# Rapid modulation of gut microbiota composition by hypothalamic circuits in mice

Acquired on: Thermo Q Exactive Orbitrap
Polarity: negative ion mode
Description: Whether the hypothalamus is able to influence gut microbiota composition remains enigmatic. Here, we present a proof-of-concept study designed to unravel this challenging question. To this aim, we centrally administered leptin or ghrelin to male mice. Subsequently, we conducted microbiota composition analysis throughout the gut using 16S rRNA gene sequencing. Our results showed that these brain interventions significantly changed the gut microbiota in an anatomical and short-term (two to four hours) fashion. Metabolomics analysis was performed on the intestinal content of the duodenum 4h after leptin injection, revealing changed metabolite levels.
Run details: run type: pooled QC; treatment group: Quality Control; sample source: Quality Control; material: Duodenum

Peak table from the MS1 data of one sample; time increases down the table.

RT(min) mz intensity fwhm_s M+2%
24.18 245.8949 6.0e5 170 -
24.18 182.9991 1.1e5 19 -
24.18 214.8920 3.3e4 23 -
24.18 139.0049 2.9e4 23 -
24.23 91.0280 4.2e5 19 -
24.23 90.9814 4.1e5 22 -
24.23 182.9813 1.2e5 74 -
24.23 190.9503 4.3e4 64 -
24.29 247.8924 8.4e4 87 -
24.29 148.9401 4.0e4 58 -
24.29 143.0362 3.4e4 45 -
24.29 467.3017 3.2e4 29 -
24.34 82.9465 7.1e4 26 -
24.34 185.8461 5.4e4 19 -
24.34 136.8959 4.2e4 61 -
24.34 238.9321 3.8e4 71 -
24.40 126.0210 4.5e4 42 -
24.40 205.8404 4.1e4 29 -
24.40 114.9911 3.6e4 16 -
24.45 229.0061 7.5e4 106 -
24.45 374.8793 4.4e4 26 -
24.45 84.9437 3.9e4 22 -
24.50 144.0466 3.2e4 22 -
24.50 164.9581 3.0e4 39 -
24.56 102.0206 2.5e5 13 -
24.56 173.0941 8.3e4 51 -
24.56 213.1250 3.5e4 32 -
24.61 68.9958 3.7e5 35 -
24.61 125.0258 5.0e4 64 -
24.61 130.9935 3.8e4 45 -
24.66 90.9866 7.4e4 83 -
24.66 214.9542 4.7e4 205 -
24.66 137.0368 4.5e4 55 -
24.66 221.9031 3.1e4 55 -
24.72 210.8679 7.3e4 157 -
24.72 400.2793 5.1e4 19 -
24.72 191.8630 4.6e4 87 -
24.72 310.9316 4.3e4 48 -
24.72 84.9912 4.2e4 61 -
24.72 112.0417 4.0e4 90 -
